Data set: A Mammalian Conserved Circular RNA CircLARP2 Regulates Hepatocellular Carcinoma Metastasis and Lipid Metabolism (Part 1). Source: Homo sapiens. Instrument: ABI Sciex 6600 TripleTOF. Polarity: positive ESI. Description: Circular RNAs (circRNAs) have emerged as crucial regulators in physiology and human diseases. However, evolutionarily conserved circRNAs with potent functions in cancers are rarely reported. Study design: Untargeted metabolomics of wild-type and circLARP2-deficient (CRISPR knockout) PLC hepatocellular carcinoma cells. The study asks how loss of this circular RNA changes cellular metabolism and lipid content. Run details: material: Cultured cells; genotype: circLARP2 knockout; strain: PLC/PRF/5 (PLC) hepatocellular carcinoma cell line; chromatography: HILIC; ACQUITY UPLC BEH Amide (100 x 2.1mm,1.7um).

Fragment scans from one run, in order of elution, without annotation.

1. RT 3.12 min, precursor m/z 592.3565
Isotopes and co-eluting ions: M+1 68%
574.347 -> I=100
574.266 -> I=50
556.180 -> I=50
548.383 -> I=50
548.347 -> I=50
367.171 -> I=50
340.710 -> I=50
312.120 -> I=50
310.134 -> I=50
310.097 -> I=100
309.091 -> I=50
254.078 -> I=50
184.076 -> I=50
174.102 -> I=50
104.103 -> I=50

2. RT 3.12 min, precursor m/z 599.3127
599.318 -> I=100
362.073 -> I=25
361.098 -> I=50
343.074 -> I=50
341.294 -> I=25
339.280 -> I=25
339.269 -> I=25
313.305 -> I=25
313.290 -> I=50
313.270 -> I=100
265.080 -> I=25
104.107 -> I=25
95.079 -> I=25
81.066 -> I=25

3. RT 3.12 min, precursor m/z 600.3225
600.320 -> I=100
582.346 -> I=5
582.289 -> I=5
415.255 -> I=5
362.100 -> I=37
362.076 -> I=33
344.093 -> I=7
344.072 -> I=25
339.288 -> I=10
314.276 -> I=5
313.268 -> I=7
266.102 -> I=7
262.080 -> I=5
262.049 -> I=33
221.141 -> I=5
184.076 -> I=5
184.064 -> I=5
182.085 -> I=5
133.084 -> I=5
109.098 -> I=2
104.111 -> I=19
97.099 -> I=2
95.079 -> I=2
89.061 -> I=2
89.052 -> I=2
86.095 -> I=2
80.947 -> I=2
71.078 -> I=5

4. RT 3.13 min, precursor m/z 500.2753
496.345 -> I=40
468.340 -> I=20
468.304 -> I=20
359.264 -> I=40
359.232 -> I=20
187.093 -> I=20
184.074 -> I=100
136.056 -> I=20
106.120 -> I=40
104.101 -> I=40
44.049 -> I=20

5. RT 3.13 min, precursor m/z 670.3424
670.333 -> I=100
550.346 -> I=20
520.372 -> I=40
520.340 -> I=60
520.314 -> I=60
505.282 -> I=20
505.260 -> I=20
504.354 -> I=40
502.368 -> I=20
502.345 -> I=20
502.317 -> I=40
496.332 -> I=20
477.278 -> I=20
414.070 -> I=40
414.045 -> I=20
358.207 -> I=40
357.991 -> I=20
324.753 -> I=20
295.158 -> I=20
295.148 -> I=40
278.170 -> I=40
278.156 -> I=20
252.104 -> I=60
252.084 -> I=60
184.078 -> I=60
184.065 -> I=40
183.149 -> I=40
104.104 -> I=20

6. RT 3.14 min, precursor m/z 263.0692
246.116 -> I=15
232.087 -> I=15
232.074 -> I=15
204.113 -> I=15
204.099 -> I=15
203.046 -> I=45
160.042 -> I=30
144.002 -> I=15
128.049 -> I=30
126.067 -> I=15
116.020 -> I=30
115.028 -> I=15
114.058 -> I=30
113.029 -> I=30
102.055 -> I=15
100.022 -> I=100
91.056 -> I=15
86.002 -> I=15
58.997 -> I=15

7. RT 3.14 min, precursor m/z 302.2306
302.230 -> I=25
285.060 -> I=25
242.017 -> I=25
195.078 -> I=25
170.088 -> I=100
136.061 -> I=50
97.031 -> I=25
85.031 -> I=100
85.021 -> I=50
70.063 -> I=50

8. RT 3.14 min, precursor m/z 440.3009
422.318 -> I=50
422.292 -> I=50
422.260 -> I=50
422.225 -> I=50
339.055 -> I=50
299.174 -> I=50
286.302 -> I=50
285.307 -> I=50
284.289 -> I=50
268.296 -> I=100
268.287 -> I=50
267.275 -> I=100
266.281 -> I=100
184.078 -> I=100
136.057 -> I=50
104.097 -> I=50

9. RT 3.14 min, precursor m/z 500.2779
482.326 -> I=25
359.269 -> I=25
359.245 -> I=25
188.084 -> I=25
186.076 -> I=50
185.082 -> I=25
184.074 -> I=100
105.103 -> I=25
104.103 -> I=25

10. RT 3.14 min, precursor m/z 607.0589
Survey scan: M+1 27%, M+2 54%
551.339 -> I=50
340.047 -> I=50
338.039 -> I=50
286.053 -> I=50
285.051 -> I=100
184.061 -> I=50

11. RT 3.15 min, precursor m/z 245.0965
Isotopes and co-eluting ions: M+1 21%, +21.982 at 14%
162.028 -> I=16
162.016 -> I=8
144.012 -> I=25
142.072 -> I=51
116.019 -> I=100
113.049 -> I=25
113.038 -> I=25
100.021 -> I=25
88.022 -> I=25
86.989 -> I=25
86.007 -> I=16
76.037 -> I=16
73.014 -> I=8
68.023 -> I=8
58.997 -> I=49
57.983 -> I=8

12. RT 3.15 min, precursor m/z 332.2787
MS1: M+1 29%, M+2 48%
279.239 -> I=33
278.252 -> I=33
278.237 -> I=33
269.162 -> I=33
259.141 -> I=33
259.127 -> I=33
254.134 -> I=33
211.181 -> I=33
177.102 -> I=33
174.064 -> I=100
146.065 -> I=67
136.075 -> I=67
128.051 -> I=67
121.102 -> I=33
104.051 -> I=33
93.072 -> I=33
91.051 -> I=33
81.068 -> I=33
69.067 -> I=33

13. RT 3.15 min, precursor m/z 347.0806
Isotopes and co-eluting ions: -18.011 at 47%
347.090 -> I=100

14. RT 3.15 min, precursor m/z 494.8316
477.315 -> I=3
476.314 -> I=14
417.247 -> I=2
311.257 -> I=4
258.106 -> I=2
185.069 -> I=4
184.076 -> I=100
124.998 -> I=6
105.109 -> I=2
104.106 -> I=83
86.095 -> I=11
60.082 -> I=3

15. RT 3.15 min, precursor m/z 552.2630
496.332 -> I=75
478.337 -> I=45
478.301 -> I=18
446.065 -> I=18
444.055 -> I=18
442.044 -> I=27
391.038 -> I=9
340.039 -> I=18
338.065 -> I=9
338.044 -> I=18
336.050 -> I=9
313.285 -> I=9
287.052 -> I=9
286.045 -> I=9
285.053 -> I=18
285.022 -> I=9
283.059 -> I=18
242.019 -> I=9
230.049 -> I=9
196.063 -> I=9
184.074 -> I=81
179.041 -> I=18
177.039 -> I=18
166.056 -> I=9
104.106 -> I=100
88.060 -> I=18
86.092 -> I=9
71.042 -> I=18

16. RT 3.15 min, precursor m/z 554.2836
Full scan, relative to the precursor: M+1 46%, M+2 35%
518.328 -> I=10
501.049 -> I=10
496.335 -> I=15
446.074 -> I=10
413.307 -> I=5
395.064 -> I=10
393.030 -> I=5
342.050 -> I=10
340.067 -> I=5
340.039 -> I=10
338.039 -> I=5
336.052 -> I=5
322.117 -> I=5
287.030 -> I=5
285.034 -> I=10
242.030 -> I=5
242.004 -> I=5
240.108 -> I=5
240.093 -> I=5
234.031 -> I=5
184.080 -> I=10
184.055 -> I=5
181.038 -> I=5
180.085 -> I=10
179.045 -> I=10
104.110 -> I=100
73.029 -> I=5
71.032 -> I=5

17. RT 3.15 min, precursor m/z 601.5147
601.516 -> I=100
599.298 -> I=20
364.087 -> I=20
363.101 -> I=40
363.090 -> I=40
363.074 -> I=40
362.092 -> I=60
362.057 -> I=20
346.054 -> I=20
345.090 -> I=40
344.067 -> I=20
313.278 -> I=20
266.095 -> I=20
104.104 -> I=20

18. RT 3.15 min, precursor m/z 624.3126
624.312 -> I=100
385.354 -> I=100
385.332 -> I=50
367.336 -> I=50
362.082 -> I=50
184.063 -> I=50

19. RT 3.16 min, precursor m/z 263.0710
232.085 -> I=33
221.132 -> I=67
217.056 -> I=33
204.096 -> I=67
203.052 -> I=67
160.054 -> I=100
160.045 -> I=67
157.045 -> I=33
147.062 -> I=33
144.066 -> I=33
144.005 -> I=67
128.052 -> I=67
128.027 -> I=33
128.009 -> I=33
116.019 -> I=100
115.022 -> I=67
109.026 -> I=33
102.055 -> I=100
100.019 -> I=100
91.054 -> I=67
79.053 -> I=33
60.052 -> I=33
58.994 -> I=33
56.049 -> I=33

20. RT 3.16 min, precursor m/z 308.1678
263.076 -> I=100
252.077 -> I=100
190.078 -> I=100
101.056 -> I=100
69.066 -> I=100

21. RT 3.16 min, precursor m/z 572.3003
426.066 -> I=16
414.193 -> I=32
398.221 -> I=16
382.070 -> I=16
362.084 -> I=16
300.122 -> I=16
262.053 -> I=100
185.069 -> I=16
184.078 -> I=32
184.063 -> I=16
182.081 -> I=16
136.056 -> I=16
105.106 -> I=16
104.110 -> I=48
104.101 -> I=32
60.077 -> I=16
59.069 -> I=16
58.066 -> I=16

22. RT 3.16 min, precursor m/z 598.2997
598.308 -> I=100
580.310 -> I=9
572.278 -> I=9
366.714 -> I=9
362.084 -> I=99
362.068 -> I=27
344.080 -> I=18
344.062 -> I=18
311.267 -> I=9
308.768 -> I=9
303.007 -> I=9
288.062 -> I=18
166.072 -> I=9
136.061 -> I=18

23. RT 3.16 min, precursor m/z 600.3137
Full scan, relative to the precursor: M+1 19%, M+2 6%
600.313 -> I=100
598.284 -> I=8
415.261 -> I=4
366.711 -> I=4
364.095 -> I=4
363.085 -> I=4
363.074 -> I=4
362.076 -> I=64
344.067 -> I=16
344.046 -> I=8
314.291 -> I=8
313.258 -> I=4
308.753 -> I=4
303.007 -> I=4
288.043 -> I=4
288.031 -> I=4
284.989 -> I=4
266.100 -> I=8
266.091 -> I=8
262.051 -> I=8
240.241 -> I=4
184.072 -> I=4
184.066 -> I=4
125.101 -> I=4
119.084 -> I=4
104.110 -> I=8
104.096 -> I=4
86.096 -> I=8

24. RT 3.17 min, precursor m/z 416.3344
343.176 -> I=33
296.209 -> I=33
296.192 -> I=67
283.037 -> I=33
279.171 -> I=33
238.226 -> I=100
238.209 -> I=100
179.043 -> I=67
177.052 -> I=33
177.043 -> I=67
162.016 -> I=33
136.066 -> I=100
135.112 -> I=33
129.059 -> I=100
121.101 -> I=33
120.092 -> I=33
120.080 -> I=33
119.089 -> I=33
111.048 -> I=67
105.090 -> I=33
104.104 -> I=67
101.057 -> I=67
85.031 -> I=100
71.084 -> I=33
71.032 -> I=33
60.076 -> I=33

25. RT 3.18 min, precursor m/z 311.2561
218.059 -> I=67
218.036 -> I=100
217.095 -> I=33
186.072 -> I=33
177.087 -> I=33
177.044 -> I=33
176.062 -> I=67
176.046 -> I=67
175.061 -> I=33
136.075 -> I=33
133.089 -> I=33
130.044 -> I=100
129.053 -> I=33
128.046 -> I=33
115.018 -> I=33
100.033 -> I=67
95.075 -> I=33
91.054 -> I=33
89.024 -> I=33
67.053 -> I=33
59.062 -> I=67

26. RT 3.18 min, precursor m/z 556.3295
371.233 -> I=60
341.149 -> I=20
340.052 -> I=20
338.049 -> I=20
324.725 -> I=20
322.740 -> I=20
312.125 -> I=40
312.105 -> I=20
308.758 -> I=20
306.758 -> I=20
299.115 -> I=20
289.026 -> I=20
285.041 -> I=20
238.079 -> I=20
234.033 -> I=20
226.083 -> I=20
184.080 -> I=100
181.034 -> I=20
179.045 -> I=20
177.110 -> I=20
177.102 -> I=20
166.069 -> I=20
133.089 -> I=40
133.076 -> I=60
112.895 -> I=40
104.108 -> I=100
62.058 -> I=40
59.071 -> I=20

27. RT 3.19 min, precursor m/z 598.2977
598.301 -> I=100
596.498 -> I=7
580.320 -> I=7
537.170 -> I=7
467.331 -> I=7
422.664 -> I=7
362.084 -> I=89
361.082 -> I=7
356.286 -> I=7
344.072 -> I=28
339.275 -> I=7
303.014 -> I=7
288.026 -> I=7
266.093 -> I=14
200.113 -> I=7
200.101 -> I=7
184.066 -> I=7
104.101 -> I=14
86.092 -> I=14

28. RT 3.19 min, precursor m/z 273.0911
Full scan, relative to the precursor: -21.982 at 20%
232.173 -> I=100
231.069 -> I=100
141.057 -> I=100
98.918 -> I=100
55.051 -> I=100

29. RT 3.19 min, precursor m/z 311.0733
311.073 -> I=100
237.093 -> I=16
218.036 -> I=49
186.070 -> I=16
176.062 -> I=33
176.044 -> I=33
175.055 -> I=16
174.054 -> I=33
165.062 -> I=16
136.061 -> I=16
130.054 -> I=33
130.043 -> I=16
128.052 -> I=16
100.037 -> I=16
95.084 -> I=16
92.059 -> I=16
91.055 -> I=16
69.068 -> I=16

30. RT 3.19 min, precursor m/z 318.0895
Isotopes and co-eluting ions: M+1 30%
215.060 -> I=33
182.076 -> I=33
169.079 -> I=33
162.014 -> I=33
130.063 -> I=100
121.095 -> I=33
116.017 -> I=67
58.992 -> I=67

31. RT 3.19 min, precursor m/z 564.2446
564.252 -> I=100
529.033 -> I=33
521.211 -> I=67
521.192 -> I=67
503.202 -> I=67
503.167 -> I=33
310.110 -> I=67
310.090 -> I=67
266.088 -> I=33
184.068 -> I=33
104.104 -> I=33
96.915 -> I=33

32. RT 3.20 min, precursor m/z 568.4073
566.641 -> I=20
550.313 -> I=20
423.256 -> I=20
367.357 -> I=20
312.110 -> I=40
258.110 -> I=20
256.069 -> I=20
184.072 -> I=100
124.995 -> I=20
104.107 -> I=80
96.920 -> I=20

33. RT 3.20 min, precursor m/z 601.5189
583.245 -> I=50
416.240 -> I=50
415.263 -> I=50
363.085 -> I=50
315.271 -> I=50
313.275 -> I=100
239.142 -> I=50
184.066 -> I=50
163.148 -> I=50
136.066 -> I=50
104.103 -> I=50
85.100 -> I=50
79.055 -> I=50

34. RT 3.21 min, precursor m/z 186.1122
74.094 -> I=100

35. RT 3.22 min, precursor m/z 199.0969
155.119 -> I=50
137.107 -> I=50
111.095 -> I=100
111.087 -> I=50
83.056 -> I=50
80.945 -> I=50
69.068 -> I=100
45.033 -> I=100

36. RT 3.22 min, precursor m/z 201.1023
159.085 -> I=100

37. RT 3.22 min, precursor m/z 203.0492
157.078 -> I=100
116.067 -> I=50
70.026 -> I=50

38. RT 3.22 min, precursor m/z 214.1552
154.116 -> I=50
110.094 -> I=50
109.092 -> I=50
109.039 -> I=50
95.090 -> I=50
93.064 -> I=50
91.053 -> I=100
67.053 -> I=50

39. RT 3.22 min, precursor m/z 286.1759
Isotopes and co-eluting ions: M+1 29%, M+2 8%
286.176 -> I=100
226.165 -> I=50
184.135 -> I=50
156.137 -> I=50
136.056 -> I=50
100.072 -> I=50
85.071 -> I=50
84.054 -> I=50
73.027 -> I=50

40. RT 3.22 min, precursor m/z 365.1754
179.038 -> I=100

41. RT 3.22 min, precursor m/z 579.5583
579.542 -> I=100

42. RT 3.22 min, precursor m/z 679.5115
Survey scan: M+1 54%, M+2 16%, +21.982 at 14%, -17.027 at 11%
679.521 -> I=100
661.506 -> I=8

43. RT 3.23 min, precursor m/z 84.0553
57.049 -> I=100

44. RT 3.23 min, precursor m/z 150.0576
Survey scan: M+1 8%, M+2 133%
104.052 -> I=50
61.010 -> I=100
56.053 -> I=100

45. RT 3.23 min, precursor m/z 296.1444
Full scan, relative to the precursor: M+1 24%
149.021 -> I=25
134.080 -> I=50
130.081 -> I=25
120.078 -> I=75
116.076 -> I=50
98.052 -> I=25
86.093 -> I=100
86.057 -> I=25
74.057 -> I=25
69.028 -> I=25
57.036 -> I=50

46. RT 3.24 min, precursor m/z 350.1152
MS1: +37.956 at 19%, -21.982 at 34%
307.106 -> I=50
218.076 -> I=100
200.058 -> I=50
174.086 -> I=50
174.073 -> I=50

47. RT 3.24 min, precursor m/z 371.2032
166.076 -> I=100
152.054 -> I=67
136.079 -> I=67
136.049 -> I=33
129.054 -> I=33
101.060 -> I=33
89.055 -> I=33

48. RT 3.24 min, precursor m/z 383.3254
383.330 -> I=50
84.078 -> I=100

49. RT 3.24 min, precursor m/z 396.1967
136.059 -> I=100
74.091 -> I=100

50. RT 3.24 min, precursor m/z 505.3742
184.063 -> I=100
109.098 -> I=100
86.099 -> I=100

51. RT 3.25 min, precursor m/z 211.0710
123.066 -> I=100
113.065 -> I=50
91.047 -> I=50
